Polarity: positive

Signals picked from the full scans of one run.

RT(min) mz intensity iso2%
16.18 149.031 1.2e1 -
16.18 483.468 9.1e0 -
16.18 217.108 8.1e0 -
16.19 594.600 5.4e1 -
16.19 618.614 4.6e1 -
16.19 616.595 4.2e1 -
16.19 184.994 4.0e1 -
16.19 510.507 3.9e1 -
16.19 648.656 3.9e1 -
16.19 660.653 3.9e1 -
16.19 170.103 1.4e1 -
16.19 124.092 1.0e1 -
16.20 564.559 5.7e1 -
16.20 634.646 4.3e1 -
16.20 621.622 4.2e1 -
16.20 548.523 4.0e1 -
16.20 140.999 2.2e1 -
16.20 539.554 2.1e1 -
16.20 521.521 1.0e1 -
16.21 339.350 2.3e1 -
16.21 508.485 2.3e1 -
16.21 547.496 1.8e1 -
16.21 241.893 1.0e1 -
16.22 663.655 3.3e1 -
16.22 579.583 3.1e1 -
16.22 642.612 2.8e1 -
16.22 182.199 2.6e1 -
16.22 615.543 2.2e1 -
16.22 519.474 1.3e1 -
16.22 681.714 1.0e1 -
16.23 568.583 4.9e1 -
16.23 522.511 3.1e1 -
16.23 583.613 2.5e1 -
16.23 223.992 2.1e1 -
16.23 384.360 1.0e1 -
16.24 668.640 1.8e1 -
16.24 563.541 2.2e1 -
16.24 215.131 1.8e1 -
16.24 507.482 1.1e1 -
16.25 554.573 4.4e1 -
16.25 633.166 4.4e1 -
16.25 676.683 3.4e1 -
16.25 685.653 2.2e1 -
16.25 740.697 1.4e1 -
16.25 484.502 1.4e1 -
16.25 105.956 1.1e1 -
16.26 566.578 5.4e1 -
16.26 146.987 4.4e1 -
16.26 646.641 4.1e1 -
16.26 598.634 2.1e1 -
16.26 484.488 1.2e1 -
16.26 713.672 9.1e0 -
16.27 510.508 3.3e1 -
16.27 512.527 2.9e1 -
16.27 508.489 2.4e1 -
16.27 532.501 2.0e1 -
16.27 539.541 1.7e1 -
16.27 443.345 1.4e1 -
16.28 550.538 5.6e1 -
16.28 602.565 3.9e1 -
16.28 540.549 3.8e1 -
16.28 556.577 2.2e1 -
16.28 659.637 1.9e1 -
16.28 514.540 1.7e1 -
16.28 142.998 9.6e0 -
16.29 635.629 3.1e1 -
16.29 560.530 2.7e1 -
16.29 542.567 2.2e1 -
16.29 186.988 2.1e1 -
16.29 701.656 2.0e1 -
16.29 113.018 1.6e1 -
16.29 603.567 3.8e1 -
16.29 616.577 3.3e1 -
16.29 143.965 3.1e1 -
16.29 319.309 2.9e1 -
16.29 565.557 2.3e1 -
16.29 586.540 2.1e1 -
16.29 533.502 2.0e1 -
16.29 541.564 1.8e1 -
16.29 693.717 1.6e1 -
16.30 658.632 4.5e1 -
16.30 644.617 3.3e1 -
16.30 591.567 3.2e1 -
16.30 687.663 2.3e1 -
16.30 615.581 1.7e1 -
16.30 704.743 1.1e1 -
16.30 171.159 1.1e1 -
16.31 636.643 4.7e1 -
16.31 526.542 2.9e1 -
16.31 521.502 2.0e1 -
16.31 601.562 1.9e1 -
16.31 625.555 1.7e1 -
16.31 149.032 1.3e1 -
16.32 608.619 4.9e1 -
16.32 710.694 2.2e1 -
16.32 544.494 1.4e1 -
16.32 170.101 1.4e1 -
16.32 653.696 1.4e1 -
16.32 599.505 1.3e1 -
16.33 184.989 3.4e1 -
16.33 688.686 3.2e1 -
16.33 563.548 3.0e1 -
16.33 537.523 2.1e1 -
16.33 730.728 1.6e1 -
16.33 928.269 9.1e0 -
16.34 576.556 5.3e1 -
16.35 182.198 2.3e1 -
16.35 656.628 2.2e1 -
16.35 546.518 2.2e1 -
16.35 496.479 2.0e1 -
16.35 497.488 1.8e1 -
16.35 540.552 3.6e1 -
16.35 678.694 3.0e1 -
16.35 573.514 2.1e1 -
16.35 716.713 1.7e1 -
16.35 718.709 1.7e1 -
16.35 136.030 1.4e1 -
16.35 438.394 8.9e0 -
16.36 714.693 2.3e1 -
16.36 690.698 2.2e1 -
16.36 612.656 1.9e1 -
16.36 832.662 1.3e1 -
16.36 575.414 9.1e0 -
16.37 632.616 4.6e1 -
16.37 602.575 4.2e1 -
16.37 143.970 3.1e1 -
16.37 224.002 1.6e1 -
16.37 136.027 1.4e1 -
16.38 536.523 4.4e1 -
16.38 139.997 3.6e1 -
16.38 662.657 3.5e1 -
16.38 664.683 3.4e1 -
16.38 649.643 3.1e1 -
16.38 652.692 3.1e1 -
16.38 588.558 3.0e1 -
16.38 182.202 2.2e1 -
16.38 643.604 2.1e1 -
16.38 525.519 2.1e1 -
16.38 587.515 1.9e1 -
16.38 496.488 1.9e1 -
16.38 113.022 9.1e0 -
16.39 650.674 4.3e1 -
16.39 619.595 3.0e1 -
16.39 534.504 2.6e1 -
16.39 651.659 2.3e1 -
16.39 520.497 2.2e1 -
16.39 487.383 1.2e1 -
16.39 502.437 1.0e1 -
16.40 580.592 5.8e1 -
16.40 551.533 3.2e1 -
16.40 103.962 2.7e1 -
16.40 645.622 2.5e1 -
16.40 182.969 2.2e1 -
16.40 627.585 2.1e1 -
16.40 657.614 1.5e1 -
16.40 728.698 1.5e1 -
16.40 336.340 4.6e1 -
16.40 643.301 4.3e1 -
16.40 609.611 3.3e1 -
16.40 518.494 2.1e1 -
16.40 570.487 1.8e1 -
16.40 556.592 1.8e1 -
16.40 509.499 1.0e1 -
16.41 612.194 3.7e1 -
16.41 617.579 2.8e1 -
16.41 637.640 2.7e1 -
16.41 661.671 2.0e1 -
16.41 149.029 1.6e1 -
16.41 545.483 1.4e1 -
16.41 495.477 1.0e1 -
16.42 582.603 5.3e1 -
16.42 540.560 3.2e1 -
16.42 659.616 2.2e1 -
16.42 655.610 1.9e1 -
16.42 693.702 1.5e1 -
16.43 622.635 5.8e1 -
16.43 577.550 3.5e1 -
16.43 581.589 3.1e1 -
16.43 656.620 2.1e1 -
16.43 601.562 2.1e1 -
16.43 599.529 1.9e1 -
16.43 721.715 1.6e1 -
16.44 578.572 5.5e1 -
16.44 590.568 4.0e1 -
16.44 593.585 3.9e1 -
16.44 658.626 3.0e1 -
16.44 548.530 2.9e1 -
16.44 670.619 2.5e1 -
16.44 749.555 1.6e1 -
16.44 140.995 1.4e1 -
16.44 157.085 1.1e1 -
16.45 608.609 5.1e1 -
16.45 526.448 1.3e1 -
16.46 566.574 5.3e1 -
16.46 661.635 3.1e1 -
16.46 534.508 3.0e1 -
16.46 692.697 2.0e1 -
16.46 677.655 1.9e1 -
16.46 744.601 1.8e1 -
16.46 102.095 1.7e1 -
